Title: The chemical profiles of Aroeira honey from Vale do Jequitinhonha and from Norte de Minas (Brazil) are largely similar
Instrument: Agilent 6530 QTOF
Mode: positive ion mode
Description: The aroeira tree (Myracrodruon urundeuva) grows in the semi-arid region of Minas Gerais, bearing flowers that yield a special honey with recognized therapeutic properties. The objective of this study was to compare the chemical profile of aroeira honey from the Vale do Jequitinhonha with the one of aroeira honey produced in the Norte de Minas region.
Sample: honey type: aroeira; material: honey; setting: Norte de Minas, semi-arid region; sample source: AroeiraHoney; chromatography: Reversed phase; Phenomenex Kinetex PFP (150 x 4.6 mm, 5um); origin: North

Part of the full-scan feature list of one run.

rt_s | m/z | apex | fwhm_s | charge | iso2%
708 | 469.153 | 3.1e3 | 4 | 1 | -
708 | 365.029 | 2.9e3 | 3 | - | -
708 | 207.047 | 2.2e3 | 4 | - | -
708 | 221.028 | 2.2e3 | 4 | - | -
708 | 194.990 | 2.0e3 | 5 | - | -
708 | 361.093 | 1.6e3 | 5 | - | -
708 | 359.101 | 1.5e3 | 4 | - | -
708 | 354.177 | 1.4e3 | 3 | - | -
708 | 236.056 | 1.4e3 | 3 | - | -
708 | 193.069 | 1.3e3 | 9 | - | -
708 | 415.158 | 1.3e3 | 3 | - | -
708 | 685.361 | 1.3e3 | 3 | - | -
708 | 362.145 | 1.1e3 | 5 | - | -
708 | 123.116 | 1.1e3 | 11 | - | -
708 | 379.106 | 4.5e3 | 4 | 1 | -
708 | 232.027 | 3.7e3 | 3 | - | -
708 | 249.040 | 3.2e3 | 5 | - | -
708 | 262.235 | 3.1e3 | 5 | 1 | -
708 | 359.021 | 3.0e3 | 3 | - | -
708 | 217.050 | 2.9e3 | 5 | - | -
708 | 479.117 | 2.8e3 | 3 | - | -
708 | 368.098 | 2.2e3 | 4 | - | -
708 | 384.074 | 1.8e3 | 3 | - | -
708 | 348.124 | 1.7e3 | 7 | - | -
708 | 105.041 | 1.7e3 | 5 | - | -
708 | 261.124 | 1.4e3 | 5 | - | -
708 | 453.174 | 1.4e3 | 5 | - | -
708 | 108.054 | 1.4e3 | 6 | - | -
708 | 281.039 | 1.3e3 | 10 | - | -
708 | 347.041 | 1.2e3 | 3 | - | -
708 | 943.993 | 1.2e3 | 22 | - | -
708 | 541.254 | 1.0e3 | 5 | - | -
708 | 359.129 | 1.0e3 | 4 | - | -
708 | 279.114 | 1.0e3 | 5 | - | -
709 | 175.021 | 4.6e3 | 4 | 1 | 19
709 | 194.971 | 3.5e3 | 4 | - | -
709 | 371.062 | 2.2e3 | 5 | - | -
709 | 235.059 | 2.2e3 | 4 | - | -
709 | 402.085 | 1.9e3 | 4 | - | -
709 | 133.098 | 1.6e3 | 16 | - | -
709 | 386.107 | 1.5e3 | 4 | - | -
709 | 441.294 | 1.5e3 | 20 | - | -
709 | 185.116 | 1.4e3 | 6 | - | -
709 | 151.109 | 1.4e3 | 10 | - | -
709 | 197.115 | 1.3e3 | 5 | - | -
709 | 361.216 | 1.3e3 | 12 | - | -
709 | 223.023 | 1.2e3 | 4 | - | -
709 | 251.124 | 1.2e3 | 4 | - | -
709 | 193.119 | 1.1e3 | 9 | - | -
709 | 353.053 | 1.1e3 | 4 | - | -
709 | 212.086 | 9.8e2 | 4 | - | -
709 | 389.197 | 9.8e2 | 3 | - | -
709 | 291.192 | 3.5e3 | 11 | - | -
709 | 289.099 | 3.4e3 | 5 | - | -
709 | 369.150 | 2.8e3 | 4 | - | -
709 | 305.066 | 1.5e3 | 4 | - | -
709 | 283.112 | 1.4e3 | 7 | - | -
709 | 269.131 | 1.3e3 | 5 | - | -
709 | 427.142 | 1.2e3 | 5 | - | -
709 | 442.172 | 1.1e3 | 3 | - | -
709 | 114.090 | 1.0e3 | 24 | - | -
710 | 181.120 | 3.5e3 | 4 | - | -
710 | 365.114 | 2.9e3 | 9 | - | -
710 | 111.042 | 2.9e3 | 6 | - | -
710 | 315.149 | 2.5e3 | 4 | - | -
710 | 149.093 | 1.8e3 | 4 | - | -
710 | 253.102 | 1.8e3 | 7 | - | -
710 | 163.110 | 1.8e3 | 6 | - | -
710 | 312.118 | 1.6e3 | 7 | - | -
710 | 198.145 | 1.5e3 | 5 | - | -
710 | 228.158 | 1.4e3 | 3 | - | -
710 | 269.062 | 1.2e3 | 6 | - | -
710 | 191.103 | 4.0e3 | 4 | - | -
710 | 153.125 | 3.0e3 | 5 | - | -
710 | 445.795 | 2.7e3 | 117 | - | -
710 | 348.118 | 2.6e3 | 3 | - | -
710 | 299.052 | 1.7e3 | 4 | - | -
710 | 143.060 | 1.6e3 | 18 | - | -
710 | 136.020 | 1.4e3 | 6 | - | -
710 | 382.152 | 1.4e3 | 4 | - | -
710 | 235.092 | 1.4e3 | 6 | - | -
710 | 299.092 | 1.3e3 | 6 | - | -
710 | 217.100 | 1.1e3 | 4 | - | -
710 | 154.059 | 1.1e3 | 4 | - | -
711 | 246.204 | 3.6e3 | 5 | - | -
711 | 316.117 | 3.1e3 | 5 | - | -
711 | 425.169 | 1.7e3 | 3 | - | -
711 | 353.147 | 1.7e3 | 4 | - | -
711 | 111.086 | 1.5e3 | 11 | - | -
711 | 127.070 | 1.1e3 | 16 | - | -
711 | 382.146 | 1.1e3 | 17 | - | -
711 | 315.107 | 1.9e3 | 13 | - | -
711 | 243.153 | 1.7e3 | 12 | - | -
711 | 149.095 | 1.3e3 | 6 | - | -
711 | 425.213 | 1.2e3 | 11 | - | -
711 | 209.047 | 1.1e3 | 3 | - | -
711 | 119.085 | 1.1e3 | 5 | - | -
711 | 265.100 | 1.1e3 | 4 | - | -
711 | 161.093 | 1.0e3 | 10 | - | -
712 | 133.925 | 1.8e3 | 14 | - | -
712 | 270.145 | 1.7e3 | 7 | - | -
712 | 264.102 | 1.6e3 | 5 | - | -
712 | 130.025 | 1.1e3 | 4 | - | -
712 | 128.141 | 1.1e3 | 12 | - | -
712 | 431.184 | 1.0e3 | 4 | - | -
712 | 148.110 | 3.8e3 | 86 | - | -
712 | 412.173 | 3.0e3 | 4 | - | -
712 | 428.227 | 2.6e3 | 5 | 2 | -
712 | 300.159 | 1.9e3 | 5 | - | -
712 | 454.200 | 1.4e3 | 5 | - | -
712 | 204.886 | 1.4e3 | 4 | - | -
712 | 363.112 | 1.3e3 | 6 | - | -
712 | 146.058 | 1.3e3 | 13 | - | -
712 | 281.173 | 1.1e3 | 8 | - | -
712 | 118.063 | 9.7e2 | 12 | - | -
713 | 449.788 | 2.1e3 | 23 | - | -
713 | 275.116 | 1.6e3 | 6 | - | -
713 | 297.129 | 1.2e3 | 4 | - | -
713 | 167.034 | 1.0e3 | 5 | - | -
713 | 121.062 | 3.5e3 | 8 | - | -
713 | 213.146 | 3.4e3 | 8 | - | -
713 | 581.275 | 2.2e3 | 5 | 1 | -
713 | 161.057 | 1.9e3 | 16 | - | -
713 | 257.104 | 1.2e3 | 3 | - | -
714 | 405.102 | 1.8e3 | 4 | - | -
714 | 421.072 | 1.2e3 | 4 | - | -
714 | 185.112 | 9.8e2 | 6 | - | -
714 | 367.124 | 1.2e3 | 6 | - | -
714 | 243.938 | 1.0e3 | 8 | - | -
715 | 253.138 | 3.9e3 | 8 | - | -
715 | 123.096 | 3.8e3 | 34 | - | -
715 | 358.128 | 9.8e2 | 8 | - | -
715 | 352.095 | 1.8e3 | 11 | - | -
715 | 279.059 | 1.7e3 | 9 | - | -
715 | 116.929 | 1.3e3 | 11 | - | -
715 | 119.083 | 1.3e3 | 10 | - | -
715 | 233.075 | 1.2e3 | 7 | - | -
715 | 223.091 | 1.2e3 | 6 | - | -
715 | 337.156 | 1.1e3 | 9 | - | -
716 | 376.201 | 2.0e3 | 5 | - | -
716 | 144.172 | 1.7e3 | 15 | - | -
716 | 441.171 | 1.5e3 | 11 | - | -
716 | 337.116 | 2.5e3 | 6 | - | -
716 | 186.145 | 1.6e3 | 8 | - | -
716 | 391.168 | 1.5e3 | 5 | - | -
716 | 363.163 | 1.2e3 | 3 | - | -
716 | 114.088 | 1.2e3 | 4 | - | -
716 | 215.122 | 1.0e3 | 6 | - | -
716 | 281.132 | 1.0e3 | 6 | - | -
716 | 368.066 | 1.0e3 | 8 | - | -
717 | 249.107 | 3.1e3 | 5 | - | -
717 | 525.260 | 2.4e3 | 4 | 1 | -
717 | 348.122 | 2.2e3 | 10 | - | -
717 | 158.058 | 1.3e3 | 8 | - | -
717 | 245.074 | 1.2e3 | 13 | - | -
717 | 167.034 | 1.2e3 | 7 | - | -
717 | 151.073 | 1.2e3 | 14 | - | -
717 | 349.124 | 1.1e3 | 5 | - | -
717 | 339.132 | 1.1e3 | 11 | - | -
717 | 381.142 | 2.6e3 | 10 | - | -
717 | 455.179 | 2.1e3 | 6 | 1 | -
717 | 396.179 | 1.9e3 | 5 | - | -
717 | 265.021 | 1.8e3 | 27 | - | -
717 | 136.110 | 1.5e3 | 19 | - | -
717 | 373.081 | 1.4e3 | 3 | - | -
717 | 353.300 | 1.4e3 | 11 | - | -
717 | 181.084 | 1.2e3 | 4 | - | -
717 | 384.184 | 1.1e3 | 10 | - | -
717 | 275.120 | 1.1e3 | 5 | - | -
717 | 377.191 | 1.0e3 | 8 | - | -
718 | 265.140 | 3.8e3 | 5 | - | -
718 | 158.151 | 3.7e3 | 32 | - | -
718 | 405.244 | 3.1e3 | 11 | - | -
718 | 102.125 | 2.6e3 | 16 | - | -
718 | 348.084 | 2.0e3 | 18 | - | -
718 | 209.077 | 1.8e3 | 3 | - | -
718 | 427.094 | 1.4e3 | 10 | - | -
718 | 133.081 | 1.2e3 | 4 | - | -
718 | 281.096 | 1.0e3 | 8 | - | -
718 | 118.915 | 2.6e3 | 17 | - | -
718 | 149.110 | 1.7e3 | 6 | - | -
718 | 221.113 | 1.4e3 | 6 | - | -
718 | 427.139 | 1.3e3 | 7 | - | -
718 | 137.093 | 1.1e3 | 7 | - | -
718 | 417.199 | 1.1e3 | 11 | - | -
719 | 220.109 | 3.6e3 | 4 | - | -
719 | 257.116 | 2.8e3 | 4 | - | -
719 | 100.954 | 2.4e3 | 15 | - | -
719 | 176.983 | 2.3e3 | 5 | - | -
719 | 162.110 | 1.3e3 | 27 | - | -
719 | 421.203 | 1.3e3 | 9 | - | -
719 | 193.154 | 1.1e3 | 6 | - | -
719 | 150.089 | 1.1e3 | 5 | - | -
719 | 313.176 | 1.0e3 | 6 | - | -
719 | 121.027 | 3.0e3 | 14 | - | -
719 | 397.139 | 1.9e3 | 6 | 1 | -
719 | 130.063 | 1.6e3 | 6 | - | -
719 | 261.128 | 1.4e3 | 4 | - | -
719 | 153.088 | 1.3e3 | 9 | - | -
719 | 289.090 | 1.3e3 | 6 | - | -
